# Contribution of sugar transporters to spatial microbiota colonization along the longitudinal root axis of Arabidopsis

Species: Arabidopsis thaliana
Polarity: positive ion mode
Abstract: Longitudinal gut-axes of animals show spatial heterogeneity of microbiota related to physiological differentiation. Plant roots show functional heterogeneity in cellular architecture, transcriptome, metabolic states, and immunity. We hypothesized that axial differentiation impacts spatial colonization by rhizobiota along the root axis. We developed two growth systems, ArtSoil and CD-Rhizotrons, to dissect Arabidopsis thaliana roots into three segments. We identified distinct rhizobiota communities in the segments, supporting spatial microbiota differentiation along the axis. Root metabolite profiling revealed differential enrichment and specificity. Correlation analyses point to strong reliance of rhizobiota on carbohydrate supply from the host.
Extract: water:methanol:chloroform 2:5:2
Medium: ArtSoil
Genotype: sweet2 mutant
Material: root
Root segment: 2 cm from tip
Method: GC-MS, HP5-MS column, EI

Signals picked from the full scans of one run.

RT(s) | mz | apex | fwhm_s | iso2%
571 | 127.1 | 2.0e5 | 2 | -
571 | 129.1 | 1.5e5 | 1 | -
571 | 69.1 | 1.1e5 | 2 | -
571 | 111.1 | 7.8e4 | 2 | 29
571 | 128.1 | 7.4e4 | 2 | -
571 | 109.1 | 6.9e4 | 2 | -
571 | 72.1 | 4.9e4 | 1 | -
571 | 71.1 | 4.5e4 | 2 | -
571 | 83.1 | 3.1e4 | 2 | -
571 | 87.1 | 2.7e4 | 2 | 23
571 | 201.2 | 2.5e4 | 2 | 4
571 | 85.1 | 2.4e4 | 2 | -
571 | 114.1 | 2.2e4 | 2 | -
571 | 84.1 | 2.1e4 | 1 | -
576 | 193.0 | 3.1e4 | 2 | 6
576 | 149.0 | 2.9e4 | 2 | 9
576 | 119.0 | 2.0e4 | 2 | 3
576 | 204.1 | 2.6e5 | 2 | 9
576 | 218.1 | 1.6e5 | 2 | 9
576 | 73.1 | 1.1e5 | 2 | -
576 | 100.0 | 2.9e4 | 2 | -
576 | 188.1 | 2.4e4 | 2 | -
576 | 278.1 | 1.9e4 | 1 | 12
579 | 156.1 | 4.5e4 | 1 | 6
583 | 141.1 | 1.7e4 | 2 | -
589 | 117.1 | 2.1e4 | 2 | -
590 | 201.1 | 2.5e4 | 2 | 10
594 | 117.1 | 4.8e4 | 1 | 7
594 | 218.1 | 8.8e4 | 1 | -
594 | 73.1 | 8.7e4 | 2 | -
594 | 219.1 | 8.6e4 | 1 | 11
594 | 291.1 | 3.3e4 | 1 | -
594 | 292.1 | 2.3e4 | 1 | -
594 | 101.1 | 2.0e4 | 1 | -
594 | 71.1 | 8.2e4 | 2 | -
594 | 85.1 | 6.5e4 | 2 | 9
594 | 99.1 | 1.8e4 | 2 | -
594 | 70.1 | 1.5e4 | 2 | -
599 | 221.1 | 3.0e4 | 2 | 14
602 | 201.1 | 3.0e4 | 2 | 7
613 | 160.1 | 3.9e4 | 1 | 5
613 | 130.0 | 2.1e4 | 2 | -
628 | 243.1 | 1.6e4 | 1 | 11
647 | 155.1 | 3.0e4 | 2 | 5
647 | 211.0 | 2.5e4 | 1 | 10
654 | 281.0 | 1.3e5 | 2 | 19
654 | 327.0 | 4.8e4 | 2 | 23
654 | 415.1 | 4.1e4 | 2 | 28
654 | 503.2 | 2.9e4 | 2 | -
654 | 341.0 | 2.8e4 | 2 | 24
654 | 399.0 | 1.6e4 | 2 | -
655 | 221.1 | 1.7e4 | 4 | -
655 | 72.1 | 1.5e4 | 2 | -
656 | 147.1 | 5.3e5 | 2 | 10
656 | 73.1 | 4.3e5 | 2 | -
656 | 233.1 | 2.3e5 | 2 | 9
656 | 245.1 | 1.2e5 | 2 | 11
656 | 189.1 | 8.9e4 | 2 | -
656 | 190.1 | 7.8e4 | 2 | -
656 | 133.0 | 6.3e4 | 2 | -
656 | 191.1 | 6.0e4 | 2 | 8
656 | 175.0 | 5.2e4 | 2 | 18
656 | 335.1 | 5.0e4 | 2 | 15
656 | 307.1 | 3.9e4 | 2 | 14
656 | 101.0 | 3.8e4 | 2 | 16
656 | 265.1 | 3.5e4 | 2 | 14
656 | 217.1 | 3.4e4 | 2 | 14
656 | 263.1 | 2.8e4 | 2 | -
656 | 117.0 | 2.7e4 | 2 | 20
656 | 131.0 | 2.5e4 | 2 | -
656 | 171.0 | 2.5e4 | 2 | 19
656 | 306.2 | 1.9e4 | 2 | -
656 | 319.1 | 1.8e4 | 2 | 14
656 | 143.0 | 1.6e4 | 2 | 22
662 | 117.1 | 2.8e4 | 2 | 10
662 | 116.1 | 1.7e4 | 2 | -
667 | 83.1 | 8.1e4 | 2 | -
667 | 155.1 | 7.8e4 | 2 | 5
667 | 97.1 | 7.2e4 | 2 | 7
667 | 75.0 | 6.5e4 | 2 | -
667 | 245.1 | 4.9e4 | 2 | 7
667 | 69.1 | 3.7e4 | 2 | -
667 | 117.0 | 3.1e4 | 2 | 11
667 | 139.1 | 2.9e4 | 2 | -
667 | 231.1 | 2.2e4 | 2 | 9
667 | 125.1 | 2.2e4 | 2 | -
667 | 111.1 | 1.9e4 | 2 | -
667 | 159.1 | 1.5e5 | 2 | 5
667 | 73.1 | 1.0e5 | 2 | -
667 | 216.1 | 5.5e4 | 2 | 6
667 | 215.1 | 4.7e4 | 2 | -
667 | 143.0 | 4.4e4 | 2 | 28
667 | 213.1 | 2.0e4 | 2 | -
667 | 129.0 | 1.7e4 | 2 | -
674 | 217.1 | 2.5e4 | 2 | -
675 | 100.1 | 6.0e4 | 2 | 7
675 | 232.1 | 4.5e5 | 2 | 9
675 | 218.1 | 8.3e4 | 2 | 10
675 | 188.1 | 3.5e4 | 2 | -
675 | 202.1 | 3.4e4 | 2 | 26
675 | 117.0 | 1.9e4 | 2 | 18
675 | 73.1 | 2.1e5 | 3 | -
675 | 133.0 | 1.7e4 | 3 | -
676 | 156.1 | 6.6e5 | 2 | 5
676 | 258.1 | 7.7e4 | 2 | 9
676 | 230.1 | 5.8e4 | 2 | -
677 | 84.1 | 2.5e4 | 2 | -
680 | 174.1 | 1.3e5 | 2 | 8
680 | 304.1 | 4.1e4 | 2 | 16
683 | 173.1 | 5.8e4 | 2 | 6
683 | 97.1 | 4.0e4 | 2 | 20
683 | 117.0 | 2.8e4 | 2 | 10
683 | 83.1 | 1.7e4 | 2 | -
683 | 155.1 | 4.3e4 | 2 | -
683 | 229.1 | 2.1e4 | 2 | -
683 | 245.1 | 2.0e4 | 2 | 6
683 | 159.1 | 1.9e4 | 2 | 8
683 | 157.0 | 1.8e4 | 2 | -
683 | 231.1 | 1.6e4 | 2 | 8
684 | 314.1 | 2.6e4 | 2 | 15
688 | 263.2 | 2.3e5 | 2 | 6
688 | 278.2 | 3.7e4 | 2 | 6
691 | 239.0 | 1.8e4 | 2 | 12
697 | 221.1 | 1.9e4 | 2 | 12
707 | 383.2 | 2.3e4 | 2 | 13
707 | 363.1 | 2.0e4 | 2 | 7
708 | 148.1 | 2.1e5 | 2 | -
708 | 174.1 | 9.4e4 | 2 | 5
708 | 133.1 | 1.8e4 | 2 | -
716 | 117.0 | 2.6e4 | 2 | -
716 | 306.1 | 3.1e4 | 2 | 15
716 | 205.1 | 2.7e4 | 2 | -
716 | 234.1 | 1.7e4 | 2 | -
719 | 211.0 | 1.5e4 | 4 | 10
722 | 239.0 | 2.4e4 | 1 | 11
723 | 342.2 | 3.5e4 | 1 | 16
731 | 73.1 | 8.9e4 | 2 | -
731 | 128.1 | 4.6e4 | 2 | -
731 | 156.1 | 4.0e4 | 2 | 15
731 | 129.1 | 1.6e4 | 2 | -
731 | 246.1 | 2.6e5 | 2 | 9
731 | 230.1 | 2.8e4 | 2 | 11
731 | 348.1 | 1.8e4 | 2 | 18
737 | 61.0 | 3.0e4 | 2 | -
737 | 138.1 | 2.0e4 | 2 | -
737 | 185.1 | 1.8e4 | 2 | 7
737 | 110.1 | 1.6e4 | 2 | -
737 | 96.1 | 4.7e4 | 2 | -
740 | 188.1 | 2.2e4 | 2 | 15
741 | 174.1 | 1.5e4 | 2 | -
750 | 355.1 | 2.1e5 | 2 | 22
750 | 73.1 | 1.1e5 | 3 | -
750 | 221.1 | 7.2e4 | 2 | 14
750 | 281.0 | 6.0e4 | 2 | 19
750 | 401.0 | 5.2e4 | 2 | 28
750 | 415.0 | 2.0e4 | 2 | 30
750 | 267.0 | 1.6e4 | 2 | -
750 | 326.9 | 1.6e4 | 2 | 24
760 | 73.1 | 8.4e4 | 2 | -
760 | 116.1 | 4.6e4 | 2 | -
760 | 231.1 | 4.5e4 | 2 | 13
760 | 132.1 | 2.7e4 | 2 | -
760 | 188.1 | 2.2e4 | 2 | -
760 | 141.1 | 2.4e4 | 2 | 13
760 | 117.0 | 2.2e4 | 2 | -
769 | 103.0 | 1.6e4 | 2 | -
769 | 217.1 | 1.8e4 | 2 | 13
772 | 173.1 | 5.5e4 | 2 | 7
772 | 156.1 | 3.8e4 | 2 | -
772 | 155.1 | 3.1e4 | 2 | -
774 | 268.1 | 1.7e4 | 2 | 13
775 | 277.2 | 4.0e4 | 2 | 8
775 | 292.2 | 1.9e4 | 2 | 8
778 | 97.1 | 2.3e4 | 2 | 21
778 | 160.0 | 1.8e4 | 2 | -
782 | 204.1 | 6.3e4 | 2 | 9
782 | 217.1 | 6.1e4 | 2 | 10
782 | 333.2 | 1.6e4 | 1 | 15
795 | 304.1 | 1.5e4 | 2 | -
795 | 73.1 | 3.2e5 | 2 | -
795 | 156.1 | 9.9e4 | 2 | -
795 | 126.0 | 3.5e4 | 2 | -
795 | 131.0 | 3.4e4 | 2 | -
795 | 188.1 | 3.0e4 | 1 | -
795 | 157.1 | 2.4e4 | 2 | -
795 | 190.1 | 2.0e4 | 2 | -
795 | 345.2 | 1.9e4 | 1 | -
795 | 139.0 | 1.8e4 | 1 | -
795 | 329.2 | 1.7e4 | 2 | -
795 | 227.1 | 2.7e5 | 1 | 15
795 | 217.1 | 2.3e5 | 2 | -
795 | 203.1 | 2.1e5 | 1 | -
795 | 319.1 | 1.4e5 | 2 | 13
795 | 205.1 | 1.3e5 | 2 | 12
795 | 317.2 | 1.1e5 | 1 | -
795 | 103.0 | 8.1e4 | 2 | 6
795 | 204.1 | 7.8e4 | 2 | -
795 | 218.1 | 7.0e4 | 2 | -
795 | 307.1 | 6.9e4 | 2 | 14
795 | 155.1 | 6.5e4 | 2 | -
